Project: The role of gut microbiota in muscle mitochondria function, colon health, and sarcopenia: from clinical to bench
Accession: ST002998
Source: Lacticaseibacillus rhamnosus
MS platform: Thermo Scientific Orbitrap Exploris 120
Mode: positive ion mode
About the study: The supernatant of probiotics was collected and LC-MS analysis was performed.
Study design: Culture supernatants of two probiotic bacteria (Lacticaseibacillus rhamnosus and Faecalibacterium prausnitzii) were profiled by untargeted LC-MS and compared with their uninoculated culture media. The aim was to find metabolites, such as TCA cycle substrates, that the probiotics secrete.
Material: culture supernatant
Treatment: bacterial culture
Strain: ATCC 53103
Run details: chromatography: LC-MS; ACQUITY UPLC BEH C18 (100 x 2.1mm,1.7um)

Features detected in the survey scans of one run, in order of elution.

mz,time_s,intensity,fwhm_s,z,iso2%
244.2,272,2.7e6,5,1,-
728.8,272,2.2e6,3,-,-
781.4,272,2.0e6,3,1,-
279.1,272,1.9e6,5,-,-
524.3,272,1.4e6,3,-,-
743.4,272,1.3e6,3,1,-
743.9,272,8.9e5,4,-,-
941.0,272,8.3e5,4,1,-
627.3,272,7.3e5,5,-,-
406.2,272,6.5e5,3,-,-
941.5,272,6.4e5,5,1,-
816.9,272,5.8e5,3,-,-
665.8,272,5.0e5,5,-,-
830.9,272,5.0e5,4,-,-
658.8,273,2.9e6,4,1,-
659.3,273,2.1e6,4,1,-
668.8,273,1.6e6,3,-,-
626.8,273,1.1e6,5,-,-
450.2,273,4.9e5,5,-,-
507.0,273,4.4e6,3,-,-
759.9,273,2.4e6,3,1,-
447.0,273,2.0e6,3,-,-
760.4,273,1.6e6,3,-,-
605.0,273,1.4e6,4,1,-
638.3,273,1.4e6,3,-,-
638.8,273,1.2e6,4,-,-
526.3,273,1.0e6,4,1,-
718.3,273,1.0e6,3,-,-
591.3,273,9.9e5,3,-,-
438.7,273,9.8e5,7,-,-
500.2,273,9.5e5,3,-,-
431.0,273,9.0e5,4,-,-
140.0,273,8.0e5,5,-,-
465.0,273,7.7e5,4,-,-
510.9,273,7.3e5,5,-,-
544.9,273,7.0e5,3,-,-
439.2,273,5.2e5,6,-,-
488.0,273,5.2e5,3,1,-
591.8,273,5.0e5,3,-,-
476.2,274,1.9e6,3,1,-
